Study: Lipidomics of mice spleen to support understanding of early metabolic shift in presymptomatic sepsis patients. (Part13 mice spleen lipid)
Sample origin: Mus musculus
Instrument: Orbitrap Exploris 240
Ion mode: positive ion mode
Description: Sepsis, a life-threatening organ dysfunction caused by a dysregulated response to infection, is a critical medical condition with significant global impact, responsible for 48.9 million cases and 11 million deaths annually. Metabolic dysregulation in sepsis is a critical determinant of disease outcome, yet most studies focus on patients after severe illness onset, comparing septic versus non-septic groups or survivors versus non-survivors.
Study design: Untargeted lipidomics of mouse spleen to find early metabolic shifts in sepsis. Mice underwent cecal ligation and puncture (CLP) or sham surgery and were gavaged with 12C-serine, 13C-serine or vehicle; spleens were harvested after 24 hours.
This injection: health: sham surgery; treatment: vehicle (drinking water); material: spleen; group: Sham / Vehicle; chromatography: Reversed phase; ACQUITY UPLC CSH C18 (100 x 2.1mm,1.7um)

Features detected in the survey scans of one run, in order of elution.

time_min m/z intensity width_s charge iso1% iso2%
10.16 794.607 9.9e5 10 1 47 -
10.16 726.543 5.8e5 12 1 47 -
10.16 992.187 2.1e5 9 1 70 -
10.17 1040.300 9.5e5 10 1 88 84
10.17 728.604 2.7e5 9 1 52 -
10.17 787.700 2.6e5 11 - - -
10.18 1026.283 1.0e6 9 1 82 83
10.18 1005.167 8.2e5 9 1 92 90
10.18 870.553 4.1e5 12 - - -
10.18 412.778 2.4e5 12 2 55 -
10.18 938.538 2.3e5 10 1 51 -
10.18 1025.261 2.1e5 9 - - -
10.18 967.210 1.9e5 9 - - -
10.19 1015.267 1.2e6 11 1 67 -
10.19 1043.300 5.5e5 11 1 66 -
10.19 824.557 4.8e5 9 1 54 -
10.19 991.187 3.8e5 9 - - -
10.19 990.187 3.5e5 9 - - -
10.19 969.208 1.8e5 11 - - -
10.20 814.623 7.8e5 16 - - -
10.21 871.558 2.6e5 10 - - -
10.22 740.518 2.5e5 13 1 39 -
10.23 834.599 2.3e5 17 - - -
10.28 608.525 6.5e5 9 - - -
10.29 1087.249 2.7e5 10 1 91 54
10.29 1086.247 2.3e5 11 - - -
10.29 658.540 1.8e5 10 1 38 -
10.30 1100.266 1.3e6 9 1 97 95
10.30 1072.234 7.6e5 10 1 98 102
10.30 862.632 6.7e5 14 1 59 -
10.30 729.230 2.8e5 8 1 71 34
10.30 636.556 1.8e5 8 - - -
10.31 613.481 4.3e5 9 - - -
10.31 728.230 3.6e5 10 - - -
10.31 609.528 2.7e5 9 1 27 -
10.33 776.559 2.5e5 18 - - -
10.35 282.905 2.9e5 42 - - -
10.36 288.922 2.7e5 38 - - -
10.40 1105.171 6.2e5 10 - - -
10.40 350.892 2.5e5 34 - - -
